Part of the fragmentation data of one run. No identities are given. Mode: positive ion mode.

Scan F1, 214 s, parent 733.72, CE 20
over 40%: m/z 89.06 103.08 133.09 147.11
10 to 40%: m/z 87.05 177.12 191.13 238.10 301.12 333.15

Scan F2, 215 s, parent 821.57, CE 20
over 40%: m/z 89.06 103.08 133.09 147.11 333.15
10 to 40%: m/z 145.13 177.12 191.13 334.16 583.27

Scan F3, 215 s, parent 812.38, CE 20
over 40%: m/z 89.06 133.09 333.15
10 to 40%: m/z 87.08 103.08 131.11 147.11 159.14 177.12 191.13

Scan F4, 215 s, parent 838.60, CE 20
over 40%: m/z 89.06 103.08 133.09 147.11
10 to 40%: m/z 87.05 87.08 117.10 145.13 191.13 333.15

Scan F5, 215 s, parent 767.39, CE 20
over 40%: m/z 333.15
10 to 40%: m/z 89.06 334.15
up to 10%: m/z 87.05 103.08 133.09 147.11 191.13 583.27 767.39

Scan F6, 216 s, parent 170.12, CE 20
over 40%: m/z 79.06 86.06 89.06 107.09 125.10 135.09 153.10

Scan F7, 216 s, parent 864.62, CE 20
over 40%: m/z 89.06 133.09 147.11 333.15
10 to 40%: m/z 87.08 101.10 103.08 131.11 191.13 603.54

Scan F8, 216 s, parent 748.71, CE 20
over 40%: m/z 89.06 103.08 133.09 147.11 333.15
10 to 40%: m/z 87.05 177.12 191.13 205.15 315.14

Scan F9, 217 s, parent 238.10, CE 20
over 40%: m/z 134.10 238.10
10 to 40%: m/z 86.01 88.04 107.09 119.09 135.11 145.09 151.06 192.09

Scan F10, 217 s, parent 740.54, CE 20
over 40%: m/z 333.15
10 to 40%: m/z 89.06 103.08 133.09 147.11 177.12 191.13 334.15
up to 10%: m/z 101.06 205.15

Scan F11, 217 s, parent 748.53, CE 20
over 40%: m/z 89.06 103.08 133.09 147.11 333.15
10 to 40%: m/z 87.05 87.08 177.12 191.13 315.14

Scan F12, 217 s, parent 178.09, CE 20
over 40%: m/z 114.10
10 to 40%: m/z 100.08

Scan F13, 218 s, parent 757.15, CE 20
over 40%: m/z 89.06 133.09 147.11
10 to 40%: m/z 73.07 87.05 87.08 103.08 177.12 191.13 333.15

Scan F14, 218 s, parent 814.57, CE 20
over 40%: m/z 89.06 103.08 133.09 333.15
10 to 40%: m/z 87.08 117.10 147.11 191.13 334.15 583.26

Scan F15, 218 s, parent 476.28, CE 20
over 40%: m/z 98.99 155.01 173.03 269.23 287.24 361.28 441.25 459.26
10 to 40%: m/z 103.04 203.18

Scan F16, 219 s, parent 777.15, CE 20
over 40%: m/z 89.06 103.08 133.09 147.11 333.15
10 to 40%: m/z 87.08 101.06 117.10 177.12 191.13

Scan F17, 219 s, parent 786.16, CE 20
over 40%: m/z 89.06 103.08 133.09 147.11 333.15
10 to 40%: m/z 87.08 115.12 145.13 177.12 191.13

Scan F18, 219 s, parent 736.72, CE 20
over 40%: m/z 89.06 103.08 133.09
10 to 40%: m/z 87.08 101.06 129.10 147.11 191.13 205.15 333.15

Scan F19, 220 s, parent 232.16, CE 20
over 40%: m/z 214.15
10 to 40%: m/z 69.07 196.14 199.10 217.15

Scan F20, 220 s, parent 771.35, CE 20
over 40%: m/z 89.06 333.15
10 to 40%: m/z 103.08 133.09 147.11 177.12 191.13 334.15 583.26 771.35

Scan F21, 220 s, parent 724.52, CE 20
over 40%: m/z 89.06 103.08 133.09 333.15
10 to 40%: m/z 87.05 87.08 147.11 177.12 191.13 205.15

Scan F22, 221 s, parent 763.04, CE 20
over 40%: m/z 89.06 133.09 333.15
10 to 40%: m/z 101.06 103.08 145.13 147.11 177.12 191.13 334.15

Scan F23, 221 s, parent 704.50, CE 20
over 40%: m/z 89.06 103.08 133.09
10 to 40%: m/z 101.10 129.10 147.11 177.12 191.13 333.15 704.51

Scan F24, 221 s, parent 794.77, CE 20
over 40%: m/z 89.06 133.09 333.15
10 to 40%: m/z 101.10 103.08 145.13 147.11 177.12 191.13 334.15

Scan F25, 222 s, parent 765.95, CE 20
over 40%: m/z 333.15
10 to 40%: m/z 89.06 103.08 133.09 334.15
up to 10%: m/z 101.06 147.11 177.12 191.13 205.15

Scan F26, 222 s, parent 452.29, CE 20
over 40%: m/z 155.02 337.28 417.25
10 to 40%: m/z 98.99 173.03 263.24 338.29 339.30 418.25 419.26

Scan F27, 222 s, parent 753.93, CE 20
over 40%: m/z 89.06 103.08 133.09
10 to 40%: m/z 87.05 87.08 101.10 147.11 177.12 191.13 333.15

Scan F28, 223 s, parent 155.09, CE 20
over 40%: m/z 100.08 109.08 128.08
10 to 40%: m/z 70.07 82.07

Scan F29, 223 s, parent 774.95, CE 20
over 40%: m/z 89.06 103.08 133.09
10 to 40%: m/z 87.08 101.10 147.11 159.14 177.12 191.13 333.15

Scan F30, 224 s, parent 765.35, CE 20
over 40%: m/z 333.15
10 to 40%: m/z 89.06 103.08 133.09 147.11 334.15
up to 10%: m/z 87.05 101.06 177.12 191.13

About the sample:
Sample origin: Homo sapiens
Mass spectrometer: Bruker Impact II QqTOF
Study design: Serum metabolomics of adults with NAFLD-related cirrhosis, grouped as compensated or decompensated at baseline. The study asks whether serum metabolic signatures support gut microbial signatures of hepatic decompensation.
Method: HILIC; SeQuant ZIC-pHILIC Column; Bruker Impact II QqTOF
Clinical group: compensated NAFLD-related cirrhosis
Material: serum
Sample: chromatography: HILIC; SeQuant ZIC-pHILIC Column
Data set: Cirrhosis-related metabolomics study
